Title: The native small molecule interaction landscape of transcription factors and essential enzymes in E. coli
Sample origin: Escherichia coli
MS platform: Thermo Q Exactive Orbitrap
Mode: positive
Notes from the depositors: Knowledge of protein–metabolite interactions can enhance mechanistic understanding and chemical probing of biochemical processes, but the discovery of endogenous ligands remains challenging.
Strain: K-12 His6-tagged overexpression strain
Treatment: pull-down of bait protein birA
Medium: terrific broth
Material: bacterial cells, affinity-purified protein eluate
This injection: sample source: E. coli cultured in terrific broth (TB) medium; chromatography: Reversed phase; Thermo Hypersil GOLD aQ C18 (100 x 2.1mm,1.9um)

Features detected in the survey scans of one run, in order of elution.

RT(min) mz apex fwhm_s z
4.27 341.995 6.7e4 8 -
4.27 164.929 5.1e4 26 -
4.27 144.138 4.9e4 20 -
4.29 375.139 3.0e4 6 -
4.33 295.237 5.6e4 8 -
4.33 279.263 4.3e4 6 -
4.35 199.073 5.1e4 19 -
4.35 116.962 4.4e4 9 -
4.38 181.100 4.6e4 14 -
4.42 292.180 6.5e4 65 -
4.48 404.179 6.3e4 70 -
4.48 329.246 4.8e4 13 -
4.50 509.140 6.2e4 28 -
4.50 137.115 5.5e4 35 -
4.52 381.190 4.2e4 29 -
4.55 493.407 6.4e4 9 -
4.57 241.230 4.0e4 6 -
4.59 132.138 5.3e4 20 -
4.61 459.110 5.1e4 24 -
4.61 158.985 4.5e4 9 -
4.65 520.291 6.2e4 22 -
4.65 169.133 4.6e4 19 -
4.65 180.101 4.4e4 15 -
4.65 525.083 4.0e4 29 -
4.74 324.169 4.2e4 28 -
4.76 199.073 3.2e4 8 -
4.78 364.187 6.9e4 19 -
4.78 309.168 6.7e4 24 -
4.78 183.185 3.5e4 13 -
4.80 404.178 4.0e4 11 -
4.82 317.210 4.8e4 9 -
4.82 158.985 4.3e4 13 -
4.82 152.070 3.6e4 15 -
4.91 132.138 5.3e4 10 -
4.91 459.110 4.8e4 8 -
4.93 192.052 3.2e4 13 -
4.95 377.178 6.8e4 66 -
4.95 118.159 6.4e4 9 -
4.97 192.174 6.6e4 18 -
4.97 877.818 4.9e4 19 -
4.97 121.130 4.0e4 10 -
4.99 118.259 5.2e4 111 -
5.06 342.197 6.3e4 45 -
5.08 255.219 3.6e4 13 -
5.10 317.218 4.9e4 14 -
5.16 202.216 5.5e4 69 -
5.18 152.070 5.9e4 11 -
5.35 118.225 5.1e4 41 -
5.40 709.185 5.2e4 10 -
5.42 419.118 5.5e4 17 -
5.42 292.180 5.0e4 13 -
5.46 363.147 6.8e4 55 -
5.52 514.252 6.2e4 27 -
5.61 241.230 5.2e4 24 -
5.63 240.221 4.9e4 11 -
5.65 137.115 5.6e4 9 -
5.65 126.127 4.6e4 9 -
5.69 292.180 5.4e4 13 -
5.73 326.053 7.0e4 18 -
5.76 525.083 6.5e4 32 -
5.78 317.210 5.7e4 15 -
5.78 181.130 5.5e4 37 -
5.78 118.020 5.3e4 23 -
5.82 117.986 5.9e4 56 -
5.86 404.179 6.4e4 20 -
5.86 156.990 5.9e4 27 -
5.88 419.118 4.5e4 19 -
5.90 377.178 7.0e4 22 -
5.93 118.259 6.3e4 37 -
5.93 157.988 5.8e4 22 -
5.93 179.162 4.3e4 13 -
5.95 514.252 5.3e4 17 -
5.97 241.230 4.9e4 8 -
6.03 186.221 6.2e4 17 -
6.05 342.197 6.6e4 34 -
6.05 118.151 6.2e4 37 -
6.05 118.225 4.8e4 28 -
6.14 180.101 5.9e4 30 -
6.16 877.818 5.8e4 14 -
6.18 202.216 4.1e4 15 -
6.33 152.070 6.7e4 38 -
6.35 293.243 7.0e4 9 -
6.39 121.130 7.1e4 13 -
6.41 709.183 6.0e4 21 -
6.43 381.127 6.4e4 14 -
6.47 132.138 5.6e4 11 -
6.47 364.133 4.7e4 16 -
6.53 180.101 6.7e4 7 -
6.53 204.250 6.6e4 10 -
6.53 369.202 5.5e4 10 -
6.55 401.108 6.4e4 30 -
6.57 359.134 5.6e4 10 -
6.72 121.130 6.5e4 19 -
6.84 118.260 5.9e4 19 -
7.07 361.132 6.9e4 6 -
